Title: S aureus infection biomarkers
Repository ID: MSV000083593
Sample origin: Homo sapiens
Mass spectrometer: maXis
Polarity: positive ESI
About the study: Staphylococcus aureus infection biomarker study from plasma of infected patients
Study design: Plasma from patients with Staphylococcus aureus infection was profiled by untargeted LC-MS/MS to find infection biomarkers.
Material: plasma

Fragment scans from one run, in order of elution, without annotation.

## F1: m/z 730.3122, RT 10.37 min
m/z 184.039/6.1  184.074/100.0  185.082/6.5  337.272/6.3  730.316/15.5.

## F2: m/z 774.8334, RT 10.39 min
m/z 95.065/4.2  146.981/5.8  184.074/100.0  189.091/4.6  225.049/4.6  385.273/9.0  774.823/12.5.

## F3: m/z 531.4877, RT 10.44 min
m/z 131.131/4.5  531.486/100.0.

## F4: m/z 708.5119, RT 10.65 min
m/z 177.110/4.3  184.075/4.8  283.263/6.5  383.136/4.6  439.206/16.6  440.208/4.8  495.266/100.0  496.269/32.3  497.280/4.2  551.329/85.7  552.335/41.8  553.340/6.9  607.303/4.8  607.390/78.5  608.398/30.5  609.399/8.7  639.495/4.2  663.457/50.2  664.457/25.1  665.459/8.0.

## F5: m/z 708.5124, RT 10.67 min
m/z 439.207/17.6  495.267/88.8  496.271/33.7  551.330/100.0  552.332/32.3  553.334/8.5  607.392/71.5  608.395/31.6  609.406/10.2  663.454/43.5  664.462/16.1  665.465/4.2.

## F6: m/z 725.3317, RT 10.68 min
m/z 439.202/4.3  495.265/28.8  496.271/12.7  551.327/24.9  552.330/11.2  553.341/4.4  607.391/19.2  608.400/8.5  663.456/8.9  664.458/6.4  685.437/100.0  686.440/44.8  687.444/5.9.

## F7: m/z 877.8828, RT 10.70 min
m/z 119.054/3.1  133.086/5.3  145.068/1.5  147.046/6.0  163.080/2.7  167.056/2.0  177.111/4.1  184.079/2.1  187.113/1.6  207.103/1.9  208.110/1.3  210.113/1.5  217.106/25.3  218.110/2.7  225.048/1.9  226.051/1.4  239.102/3.8  240.092/1.5  251.131/2.5  299.063/2.1  846.983/1.4  877.884/100.0.

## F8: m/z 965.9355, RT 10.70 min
m/z 89.055/1.9  118.040/1.7  119.050/2.7  133.087/3.5  134.093/2.3  147.050/6.7  163.079/4.0  167.052/1.5  177.109/3.3  187.117/2.6  207.103/2.2  225.045/2.8  251.133/2.4  295.162/2.4  965.937/100.0.

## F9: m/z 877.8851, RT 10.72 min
m/z 89.061/0.6  119.053/1.5  133.087/2.5  147.052/1.5  163.080/1.8  167.058/0.8  177.115/1.2  184.082/0.7  189.095/1.5  207.106/2.0  217.107/2.7  225.041/0.9  239.094/1.4  241.095/0.7  251.128/1.9  299.060/0.8  877.884/100.0.

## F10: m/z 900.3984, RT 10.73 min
m/z 89.058/0.9  103.021/0.6  115.078/0.8  119.052/2.8  133.087/3.1  147.047/3.2  149.046/0.9  163.079/1.2  177.112/1.5  189.093/0.8  207.107/2.2  208.106/0.7  231.137/0.6  233.122/0.6  239.090/1.2  898.385/0.6  900.399/100.0.

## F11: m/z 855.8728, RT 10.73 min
m/z 119.051/2.0  133.087/3.1  147.048/1.8  159.101/0.6  163.082/1.7  164.079/0.7  167.057/0.7  207.103/2.0  208.108/0.9  239.102/0.8  853.405/0.7  855.871/100.0.

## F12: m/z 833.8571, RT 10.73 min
m/z 89.062/1.1  115.075/1.0  119.053/3.5  133.091/2.4  147.046/2.3  163.080/2.3  177.112/1.6  184.075/1.6  189.093/1.7  207.108/2.1  239.098/1.6  251.129/1.4  648.504/0.9  831.462/1.2  831.531/0.9  831.983/1.7  833.860/100.0.
